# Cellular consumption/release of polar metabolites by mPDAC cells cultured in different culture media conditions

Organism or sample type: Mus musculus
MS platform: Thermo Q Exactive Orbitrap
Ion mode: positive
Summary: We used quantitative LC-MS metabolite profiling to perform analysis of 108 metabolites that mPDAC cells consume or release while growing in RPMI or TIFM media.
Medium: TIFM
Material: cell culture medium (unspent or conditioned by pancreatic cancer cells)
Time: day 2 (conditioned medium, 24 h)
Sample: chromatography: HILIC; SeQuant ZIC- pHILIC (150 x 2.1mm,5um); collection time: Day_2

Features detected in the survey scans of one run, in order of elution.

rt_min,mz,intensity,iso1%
9.92,130.065,8.5e5,-
9.92,152.074,7.9e5,-
9.92,376.052,7.4e5,-
9.92,315.199,7.4e5,-
9.92,207.125,6.3e5,-
9.92,130.036,4.9e5,-
9.92,131.022,4.1e5,-
9.92,98.824,3.5e5,-
9.92,88.780,3.3e5,-
9.92,88.810,3.3e5,-
9.92,115.018,2.4e5,-
9.94,170.053,9.9e5,-
9.94,129.076,7.1e5,-
9.94,127.022,5.3e5,-
9.94,159.572,4.6e5,-
9.94,320.607,2.5e5,-
9.96,146.082,3.6e5,-
9.96,271.361,2.8e5,-
9.96,119.963,2.5e5,-
9.96,245.136,2.3e5,-
9.96,193.570,2.1e5,-
9.96,115.992,1.9e5,-
9.98,131.022,5.8e5,-
9.98,87.055,4.5e5,-
10.00,74.097,9.0e5,-
10.00,157.074,4.2e5,-
10.02,662.516,3.2e5,-
10.02,668.150,3.1e5,-
10.02,188.463,2.8e5,-
10.02,341.017,2.1e5,-
10.04,460.195,8.1e5,-
10.04,131.082,3.4e5,-
10.04,161.094,2.5e5,-
10.04,100.892,1.3e5,-
10.06,172.097,5.8e5,-
10.06,459.187,4.2e5,-
10.06,401.038,4.0e5,-
10.06,180.088,3.7e5,-
10.06,398.034,3.7e5,-
10.07,164.121,2.9e5,-
10.07,526.053,2.3e5,-
10.07,134.077,2.0e5,-
10.07,94.340,1.1e5,-
10.09,155.043,5.9e5,-
10.09,130.108,4.8e5,-
10.09,179.084,3.1e5,-
10.09,196.092,3.1e5,-
10.09,212.053,2.1e5,-
10.09,301.144,1.9e5,-
10.09,144.157,1.5e5,-
10.09,237.908,1.2e5,-
10.11,148.004,9.1e5,-
10.11,312.401,1.4e5,-
10.11,72.045,1.3e5,-
10.11,420.016,1.3e5,-
10.13,335.017,2.4e5,-
10.13,168.097,2.2e5,-
10.13,191.111,2.0e5,-
10.13,189.031,1.8e5,-
10.13,123.041,1.6e5,-
10.13,106.000,1.2e5,-
10.13,340.989,1.0e5,-
10.13,115.977,8.4e4,-
10.15,219.077,2.9e5,-
10.15,267.098,2.7e5,-
10.15,230.141,1.5e5,-
10.15,298.005,1.2e5,-
10.17,128.071,7.3e5,-
10.17,127.087,2.8e5,-
10.17,274.275,1.9e5,-
10.17,295.001,1.8e5,-
10.17,342.203,1.5e5,-
10.17,400.245,1.4e5,-
10.17,310.311,1.4e5,-
10.19,169.986,4.6e5,-
10.19,339.346,3.2e5,-
10.19,172.990,2.3e5,-
10.19,145.098,2.0e5,-
10.19,178.123,1.7e5,-
10.19,139.018,1.6e5,-
10.19,211.013,1.5e5,-
10.21,146.981,4.6e5,-
10.21,104.061,3.3e5,-
10.21,248.135,2.1e5,-
10.21,90.074,2.1e5,-
10.21,391.285,1.8e5,-
10.21,173.121,1.5e5,-
10.21,210.098,1.5e5,-
10.21,316.983,1.4e5,-
10.21,104.077,1.3e5,-
10.21,290.270,1.1e5,-
10.23,174.076,3.3e5,-
10.23,158.154,2.8e5,-
10.23,104.081,2.7e5,-
10.23,153.024,1.7e5,-
10.23,87.064,1.3e5,-
10.23,226.181,1.1e5,-
10.23,356.373,8.3e4,-
10.25,318.125,3.6e5,-
10.25,209.135,2.8e5,-
